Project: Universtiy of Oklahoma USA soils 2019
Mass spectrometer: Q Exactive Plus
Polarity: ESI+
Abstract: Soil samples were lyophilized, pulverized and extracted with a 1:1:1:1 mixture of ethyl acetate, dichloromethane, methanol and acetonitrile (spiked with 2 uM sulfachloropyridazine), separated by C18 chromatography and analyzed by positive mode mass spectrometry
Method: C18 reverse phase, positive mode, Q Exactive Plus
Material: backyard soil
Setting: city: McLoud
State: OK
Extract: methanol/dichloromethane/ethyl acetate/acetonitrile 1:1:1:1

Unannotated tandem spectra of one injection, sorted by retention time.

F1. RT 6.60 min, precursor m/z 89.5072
61.0292[110] 70.0656[93] 72.0449[94] 72.0813[1000]

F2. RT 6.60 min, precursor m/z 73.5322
53.2399[82] 56.0502[1000] 57.0341[445] 70.0963[226] 70.1004[321] 71.0941[77]

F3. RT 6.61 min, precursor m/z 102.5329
56.9655[1000] 70.0131[99] 70.0799[123] 79.0183[518] 88.0233[165]

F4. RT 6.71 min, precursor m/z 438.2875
188.9859[34] 240.1351[21] 309.8020[24] 368.8794[25] 438.2869[1000]

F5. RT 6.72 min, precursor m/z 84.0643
56.0502[1000] 67.0549[31] 69.0578[21] 73.0513[21]

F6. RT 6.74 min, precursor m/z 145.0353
60.9870[41] 62.9296[157] 78.9975[68] 84.9604[32] 97.0078[104] 103.9558[56] 104.0084[43] 121.9661[397] 122.0192[1000] 145.0351[262]

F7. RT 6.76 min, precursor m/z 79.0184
51.8136[51] 60.2836[48] 61.0113[272] 62.0193[52] 62.9909[58] 63.9983[570] 71.3347[55] 71.3382[99] 74.5583[51] 79.0217[1000]

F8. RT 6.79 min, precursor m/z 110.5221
56.9655[131] 72.9376[66] 77.9992[118] 79.0184[69] 87.0044[1000] 88.0045[201] 88.0235[127] 96.0096[115] 97.0099[125] 99.0140[93]

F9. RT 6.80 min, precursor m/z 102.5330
56.9655[1000] 64.0052[25] 70.0131[49] 74.9769[22] 79.0183[367] 88.0234[262] 97.0294[26]

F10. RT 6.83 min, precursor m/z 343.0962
56.9655[675] 105.0337[251] 149.0484[421] 197.0119[303] 253.0742[799] 271.0846[312] 279.0534[543] 297.0638[1000] 302.0692[305] 320.0798[232]

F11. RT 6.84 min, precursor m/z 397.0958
56.9655[120] 91.0546[1000] 131.0379[51] 149.0484[106] 253.0741[194] 271.0846[104] 279.0537[151] 297.0640[251] 320.0799[59] 397.0955[207]

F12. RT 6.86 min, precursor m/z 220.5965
56.9655[587] 57.0706[1000] 90.9770[251] 130.0100[94] 131.0381[79] 149.0484[153] 153.0258[84] 179.0014[71] 197.0120[263] 215.0222[61]

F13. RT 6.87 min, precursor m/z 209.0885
56.9655[103] 57.0705[89] 84.9601[1000] 85.9633[188] 102.9705[167] 125.9863[200] 131.0491[56] 143.9969[187] 145.0004[94] 167.0123[59]

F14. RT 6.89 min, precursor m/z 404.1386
56.9655[562] 149.0485[361] 197.0123[318] 253.0744[1000] 271.0844[398] 279.0538[402] 297.0635[731] 363.1105[924] 381.1218[570] 404.1378[302]

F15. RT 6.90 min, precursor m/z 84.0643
56.0502[1000] 57.0704[27] 67.0551[32] 69.9191[28]

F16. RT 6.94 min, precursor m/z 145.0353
62.9297[225] 78.9975[55] 84.9602[49] 97.0080[152] 103.9558[74] 104.0090[45] 121.9662[540] 122.0193[1000] 140.0296[30] 145.0352[236]

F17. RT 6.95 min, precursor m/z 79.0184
61.0113[167] 63.9984[553] 64.9168[42] 69.6922[214] 69.6962[260] 79.0218[1000]

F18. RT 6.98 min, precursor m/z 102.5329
56.9655[1000] 70.0131[91] 79.0183[355] 88.0238[228]

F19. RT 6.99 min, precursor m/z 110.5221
56.9655[95] 60.0451[68] 72.9376[62] 77.9992[146] 87.0045[1000] 88.0046[231] 88.0235[121] 96.0097[131] 97.0098[119] 99.0138[64]

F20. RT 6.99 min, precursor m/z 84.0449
56.0502[203] 84.0449[1000]

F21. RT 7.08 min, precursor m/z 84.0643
56.0502[1000] 67.0550[30]

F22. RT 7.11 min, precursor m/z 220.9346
56.9655[111] 57.0706[169] 90.9770[1000] 107.0855[19] 109.1013[31] 168.0983[25] 174.9850[160] 193.1587[18] 197.0122[24] 198.0006[82]

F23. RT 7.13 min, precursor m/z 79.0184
53.6981[47] 55.7693[54] 61.0113[295] 63.9984[558] 68.3317[44] 71.7262[72] 79.0217[1000]

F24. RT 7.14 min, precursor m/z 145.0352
62.9297[394] 78.9975[77] 84.9602[44] 97.0079[144] 103.9556[114] 104.0090[45] 121.9661[809] 122.0192[1000] 140.0297[55] 145.0350[218]

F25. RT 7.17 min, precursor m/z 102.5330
56.9655[1000] 70.0132[93] 75.0620[18] 79.0183[355] 82.9662[19] 88.0235[230]

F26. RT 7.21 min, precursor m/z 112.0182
56.9654[200] 68.0080[53] 69.0703[45] 77.0133[255] 84.0813[52] 88.0046[52] 89.0024[1000] 97.0102[44] 98.0076[638]

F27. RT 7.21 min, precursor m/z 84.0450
55.0550[5] 56.0502[217] 59.0405[6] 67.0548[8] 84.0449[1000]

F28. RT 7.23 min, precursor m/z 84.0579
56.0502[1000] 57.0705[27] 67.0549[27] 84.0559[838]

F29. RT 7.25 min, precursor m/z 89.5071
61.0291[136] 70.0657[53] 72.0449[104] 72.0814[1000]

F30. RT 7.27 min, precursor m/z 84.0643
56.0502[1000] 67.0548[47]

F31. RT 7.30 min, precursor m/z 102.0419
56.9655[1000] 70.0130[127] 79.0184[489] 88.0234[271]

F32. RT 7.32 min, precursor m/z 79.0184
55.4899[49] 61.0113[118] 63.2036[46] 63.9984[436] 71.3394[75] 79.0217[1000]

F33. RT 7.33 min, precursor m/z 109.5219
68.9938[12] 69.0452[31] 72.9376[42] 77.9991[126] 86.0067[30] 87.0044[1000] 90.9480[24] 96.0096[111] 98.0138[43]

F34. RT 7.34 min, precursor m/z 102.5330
56.9655[1000] 66.0179[22] 70.0133[82] 70.9914[68] 79.0183[310] 88.0235[243]

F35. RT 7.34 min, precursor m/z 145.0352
58.0659[17] 62.9297[401] 70.0292[79] 78.9976[29] 84.9601[52] 97.0079[86] 103.9557[141] 121.9662[1000] 122.0192[578] 145.0349[184]

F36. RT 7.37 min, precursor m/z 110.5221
56.9654[60] 72.9376[65] 77.9993[115] 87.0045[1000] 88.0046[276] 88.0236[60] 90.9481[49] 96.0097[96] 97.0098[175] 99.0140[101]

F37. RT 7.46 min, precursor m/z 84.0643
56.0502[1000] 57.0707[29] 73.0498[28]

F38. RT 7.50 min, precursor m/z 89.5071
61.0291[53] 70.0658[57] 72.0450[45] 72.0813[1000]

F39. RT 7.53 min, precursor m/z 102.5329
56.9655[1000] 70.0133[103] 70.0323[200] 79.0184[431] 88.0236[124] 91.0277[29] 99.1031[21]

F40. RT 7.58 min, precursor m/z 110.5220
56.9656[56] 69.0453[57] 72.9376[73] 77.9992[175] 87.0045[1000] 88.0046[410] 88.0234[67] 96.0097[129] 97.0098[231] 99.0138[104]

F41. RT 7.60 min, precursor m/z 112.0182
56.9656[120] 68.0080[53] 77.0132[141] 84.0812[48] 88.0048[56] 89.0024[1000] 97.0099[62] 98.0075[717] 100.0117[48] 112.0179[255]

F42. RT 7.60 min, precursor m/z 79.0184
61.0115[114] 62.5014[44] 63.9983[407] 69.4059[58] 71.3952[70] 71.3989[61] 79.0218[1000]

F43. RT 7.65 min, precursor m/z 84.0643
56.0502[1000] 57.0704[26] 67.0549[34] 71.8987[39]

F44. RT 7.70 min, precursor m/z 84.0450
56.0502[227] 67.0547[7] 84.0449[1000]

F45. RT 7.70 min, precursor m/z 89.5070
61.0291[48] 72.0450[121] 72.0813[1000]

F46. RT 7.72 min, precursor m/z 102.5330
56.9655[1000] 70.0132[133] 70.9821[22] 79.0183[384] 85.0289[28] 88.0238[202]

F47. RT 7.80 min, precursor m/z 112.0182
56.9656[35] 69.8971[180] 70.0658[38] 77.0135[79] 89.0023[1000] 95.0243[36] 98.0075[662] 100.0128[39] 107.0127[48] 112.0181[264]

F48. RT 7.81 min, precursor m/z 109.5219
68.9938[15] 69.0453[27] 72.9375[33] 77.9991[127] 86.0068[28] 87.0044[1000] 90.9480[23] 96.0097[121] 98.0139[53] 99.0142[14]

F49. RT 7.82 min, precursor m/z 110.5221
56.9655[41] 69.0453[78] 72.9376[73] 77.9992[140] 87.0044[1000] 88.0046[624] 90.9480[40] 96.0097[92] 97.0098[326] 99.0139[82]

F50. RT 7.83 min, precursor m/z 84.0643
56.0502[1000] 71.0255[29] 71.8974[54]

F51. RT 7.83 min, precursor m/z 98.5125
56.0502[77] 56.9655[1000] 57.0454[194] 70.0658[236]

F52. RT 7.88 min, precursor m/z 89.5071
61.0291[56] 72.0449[143] 72.0813[1000]

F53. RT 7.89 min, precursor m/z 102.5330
56.9655[1000] 67.0304[20] 70.0131[133] 79.0184[397] 88.0236[164] 89.9357[19]

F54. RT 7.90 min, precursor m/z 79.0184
53.4661[46] 53.6209[42] 58.8285[41] 61.0114[73] 63.9984[475] 67.6193[57] 71.0432[112] 72.7978[46] 79.0217[1000]

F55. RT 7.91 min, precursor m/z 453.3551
50.9716[27] 81.0703[48] 95.0858[53] 107.0855[35] 119.0856[32] 121.1012[34] 145.1003[27] 201.1648[29] 229.0676[28] 453.3524[1000]

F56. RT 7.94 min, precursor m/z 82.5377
52.8508[128] 55.0550[1000] 56.0501[714] 72.3850[114]

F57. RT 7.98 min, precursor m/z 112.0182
56.9655[30] 70.0658[29] 77.0132[27] 79.9971[33] 84.0811[50] 88.0046[85] 89.0023[1000] 97.0097[25] 98.0076[525] 112.0181[214]

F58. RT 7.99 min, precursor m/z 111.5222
55.0551[51] 69.0706[60] 70.0656[40] 77.0131[44] 88.0046[1000] 89.0024[318] 94.9569[44] 96.0791[42] 97.0098[457] 98.0077[371]

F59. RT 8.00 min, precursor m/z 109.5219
69.0453[74] 69.8973[36] 72.9376[43] 77.9992[148] 86.0068[38] 87.0044[1000] 90.9480[26] 93.0451[25] 96.0096[127] 98.0139[109]

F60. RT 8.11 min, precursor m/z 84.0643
56.0502[1000] 66.0529[27] 67.0548[39]

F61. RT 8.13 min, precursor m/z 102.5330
56.9655[1000] 70.0132[123] 74.0968[27] 79.0184[380] 81.9872[20] 88.0235[181]

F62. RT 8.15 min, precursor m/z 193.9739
58.0658[287] 107.0495[169] 135.0441[1000] 176.0699[18] 193.9738[11]

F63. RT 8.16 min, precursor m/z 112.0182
79.9972[42] 88.0047[84] 89.0024[1000] 95.0246[18] 97.0098[35] 98.0076[586] 100.0141[21] 101.0115[44] 107.0130[56] 112.0181[332]

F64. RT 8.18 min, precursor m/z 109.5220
67.0548[38] 69.0454[89] 72.9376[41] 74.9981[53] 77.9991[140] 82.0655[34] 86.0069[54] 87.0044[1000] 96.0096[132] 98.0140[205]

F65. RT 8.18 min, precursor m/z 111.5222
70.0659[39] 78.9997[42] 79.9970[24] 88.0046[1000] 89.0023[293] 97.0098[488] 98.0074[235]

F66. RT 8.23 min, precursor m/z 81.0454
54.0345[703] 56.9658[54] 62.9905[46] 79.0548[426] 81.0452[1000]

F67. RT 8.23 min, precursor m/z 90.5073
70.0658[41] 72.0814[1000]

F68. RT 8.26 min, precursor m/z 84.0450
56.0502[252] 57.0535[11] 84.0449[1000]

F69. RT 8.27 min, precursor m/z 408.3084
81.0190[1000] 81.0706[60] 94.0268[348] 164.1040[118] 178.1203[183] 206.1519[70] 221.1752[294] 236.1622[279] 250.1775[964] 266.1717[270]

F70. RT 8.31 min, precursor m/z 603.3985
57.0704[88] 139.1224[108] 177.1381[33] 223.1437[137] 279.2037[95] 325.2117[143] 333.1383[35] 521.3888[66] 543.3752[193] 603.3944[1000]

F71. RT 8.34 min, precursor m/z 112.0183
59.9309[36] 70.0658[36] 79.9972[37] 88.0047[90] 89.0023[1000] 98.0076[626] 100.0149[67] 101.0112[70] 107.0127[39] 112.0181[316]

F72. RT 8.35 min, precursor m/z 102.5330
56.9655[1000] 59.0611[44] 60.0451[38] 70.0133[45] 74.0968[33] 79.0184[383] 88.0237[268]

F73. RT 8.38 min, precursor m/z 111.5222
57.9357[16] 70.0658[71] 78.9994[26] 79.9972[18] 88.0047[1000] 89.0023[501] 97.0099[518] 98.0075[275] 100.0120[59] 106.0152[22]

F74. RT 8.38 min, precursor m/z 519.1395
73.0474[248] 91.0577[447] 149.0449[245] 167.0554[374] 266.9983[153] 281.0508[129] 283.0298[218] 299.0612[1000] 344.9753[230] 415.0367[165]

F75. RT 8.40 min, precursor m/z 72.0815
53.0393[20] 55.0185[45] 55.0550[428] 56.0502[19] 57.0580[125] 69.7761[89] 72.0813[1000]

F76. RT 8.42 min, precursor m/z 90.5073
50.9517[21] 70.0657[55] 72.0813[1000] 73.0847[34]

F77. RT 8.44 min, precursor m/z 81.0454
53.0395[69] 54.0346[625] 79.0547[313] 81.0452[1000]

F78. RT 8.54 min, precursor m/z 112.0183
70.0657[51] 79.9974[45] 88.0045[79] 89.0023[1000] 97.0100[19] 98.0076[544] 100.0122[34] 101.0115[68] 107.0128[55] 112.0181[318]

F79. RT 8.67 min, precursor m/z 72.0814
53.0394[17] 55.0186[39] 55.0550[385] 56.0501[15] 57.0580[110] 72.0813[1000]

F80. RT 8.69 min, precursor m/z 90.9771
65.0391[239] 69.8055[1000] 69.8096[778] 89.1066[180]

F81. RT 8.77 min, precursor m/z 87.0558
59.0611[200] 61.0544[32] 70.0657[1000] 87.0557[299]

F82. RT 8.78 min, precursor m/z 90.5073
70.0657[34] 72.0451[52] 72.0813[1000]

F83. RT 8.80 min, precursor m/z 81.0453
53.0396[50] 54.0346[862] 71.9011[89] 79.0547[280] 81.0452[1000]

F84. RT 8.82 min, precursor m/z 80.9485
53.0393[45] 54.0345[1000] 79.0549[67] 80.9483[213]

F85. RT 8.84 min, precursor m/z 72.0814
53.0393[16] 55.0186[30] 55.0550[417] 56.0501[14] 57.0580[138] 70.0942[7] 72.0813[1000]

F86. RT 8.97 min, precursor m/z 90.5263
66.6148[34] 71.5230[63] 72.0813[1000] 77.7044[30] 85.6696[30] 87.8444[29]

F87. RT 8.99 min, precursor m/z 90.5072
65.0391[29] 70.0657[58] 72.0814[1000] 73.0289[33]

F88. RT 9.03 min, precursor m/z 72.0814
53.0393[11] 55.0186[14] 55.0549[402] 56.0501[22] 57.0580[127] 59.9814[6] 72.0813[1000]

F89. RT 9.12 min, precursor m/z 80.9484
53.9982[28] 54.0346[1000] 62.9910[15] 79.0547[106] 80.9484[174]

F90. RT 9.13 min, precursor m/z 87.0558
59.0611[122] 60.0449[33] 69.0454[19] 70.0657[1000] 87.0557[238]

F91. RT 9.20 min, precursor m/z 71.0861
54.0345[1000] 55.0550[75] 60.4538[81] 68.7475[92]

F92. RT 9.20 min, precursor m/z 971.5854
219.1741[395] 301.1770[222] 369.2027[356] 413.2297[102] 677.3856[171] 694.3663[106] 733.4263[111] 734.4316[129] 938.5864[1000] 971.5830[995]

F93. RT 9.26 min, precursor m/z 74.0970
56.0502[109] 57.0342[13] 57.0705[21] 58.0658[7] 59.0736[8] 74.0970[1000]

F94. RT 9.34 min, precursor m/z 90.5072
70.0657[86] 72.0447[87] 72.0813[1000] 74.0342[22]

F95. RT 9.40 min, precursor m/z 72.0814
53.0392[19] 54.0346[17] 55.0186[24] 55.0549[407] 56.0501[19] 57.0580[135] 72.0813[1000]

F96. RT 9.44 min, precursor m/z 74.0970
56.0502[160] 57.0342[14] 57.0705[18] 58.0659[10] 59.0737[7] 74.0969[1000]

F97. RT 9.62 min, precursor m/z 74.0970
56.0502[256] 57.0342[18] 57.0705[22] 58.0659[9] 59.0736[8] 74.0970[1000]

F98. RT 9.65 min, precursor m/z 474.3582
69.0705[198] 158.0958[218] 160.1119[633] 206.1175[170] 222.1124[145] 250.1077[164] 288.2320[688] 316.2267[120] 362.2317[1000] 474.3542[823]

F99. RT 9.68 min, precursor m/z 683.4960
174.1275[46] 189.1274[74] 216.1381[123] 244.1323[97] 262.1436[82] 308.1483[547] 335.2191[270] 407.2399[188] 519.3654[944] 683.4954[1000]

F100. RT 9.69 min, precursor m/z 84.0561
56.0501[591] 57.0535[1000] 67.0297[25] 67.0547[27] 84.0562[504]

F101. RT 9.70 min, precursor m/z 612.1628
73.0473[221] 91.0577[396] 223.0632[396] 225.0425[924] 266.9984[161] 283.0298[191] 285.0086[279] 297.0822[267] 299.0607[1000] 355.0691[590]

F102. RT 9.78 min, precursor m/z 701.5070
302.1739[32] 319.1246[32] 347.1916[34] 348.1779[21] 375.1866[182] 376.1721[93] 431.2497[31] 459.3165[181] 589.3860[32] 701.5054[1000]

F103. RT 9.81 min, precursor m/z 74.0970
56.0502[385] 57.0342[24] 57.0705[19] 58.0658[10] 74.0969[1000]

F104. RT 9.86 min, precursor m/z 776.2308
73.0473[439] 91.0577[1000] 114.0734[351] 225.0424[471] 285.0090[454] 299.0609[632] 355.0690[686] 359.0276[283] 371.1005[380] 429.0880[257]

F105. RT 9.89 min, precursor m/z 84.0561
56.0502[555] 57.0535[1000] 67.0297[24] 67.0549[30] 69.0578[15] 84.0562[575]

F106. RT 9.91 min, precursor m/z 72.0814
53.0392[11] 54.0345[10] 55.0186[27] 55.0549[302] 56.0502[21] 57.0580[108] 70.0658[9] 72.0813[1000]

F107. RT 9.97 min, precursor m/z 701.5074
375.1865[149] 376.1717[79] 431.2516[73] 432.2359[33] 459.3177[178] 460.3027[64] 487.3125[28] 488.2969[30] 589.3838[51] 701.5052[1000]

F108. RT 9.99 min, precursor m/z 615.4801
57.0706[31] 96.0559[80] 177.0881[1000] 179.1037[88] 193.1195[573] 209.1507[32] 309.2029[100] 337.2342[211] 469.3476[178] 497.3785[64]

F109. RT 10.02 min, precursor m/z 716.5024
153.0518[28] 221.0813[38] 230.9331[28] 279.1558[40] 335.2183[416] 391.2816[190] 463.3020[108] 516.3842[31] 519.3651[58] 716.5090[1000]

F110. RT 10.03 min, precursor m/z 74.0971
56.0502[466] 57.0342[34] 57.0705[25] 58.0658[18] 74.0969[1000]

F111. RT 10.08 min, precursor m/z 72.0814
53.0393[8] 54.0345[12] 55.0186[33] 55.0549[287] 56.0502[19] 57.0580[104] 70.0657[11] 72.0813[1000]

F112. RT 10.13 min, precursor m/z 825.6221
159.0804[75] 242.1538[233] 243.1378[86] 260.1639[187] 270.1482[185] 288.1587[227] 306.1688[138] 316.1542[115] 334.1642[517] 352.1747[1000]

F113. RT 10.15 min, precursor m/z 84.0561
55.0550[16] 56.0502[596] 57.0535[1000] 67.0297[41] 67.0547[44] 69.0578[16] 84.0562[708]

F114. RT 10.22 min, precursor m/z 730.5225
57.0708[39] 71.0861[59] 208.1330[400] 250.1423[258] 293.1716[334] 294.1031[33] 294.1337[168] 312.1436[63] 391.2838[48] 730.5198[1000]

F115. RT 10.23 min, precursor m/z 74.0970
56.0502[547] 57.0342[36] 57.0706[25] 58.0659[13] 74.0969[1000]

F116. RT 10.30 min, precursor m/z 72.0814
53.0393[11] 54.0346[11] 55.0186[35] 55.0549[281] 56.0502[20] 57.0580[100] 70.0656[12] 72.0813[1000]

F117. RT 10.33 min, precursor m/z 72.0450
53.0393[45] 54.0345[39] 55.0186[138] 55.0549[1000] 56.0502[66] 57.0580[384] 70.0657[45] 72.0449[457]

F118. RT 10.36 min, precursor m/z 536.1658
73.0474[171] 91.0577[383] 114.0735[130] 149.0449[182] 167.0553[398] 281.0504[113] 283.0302[153] 299.0611[1000] 344.9760[187] 415.0356[152]
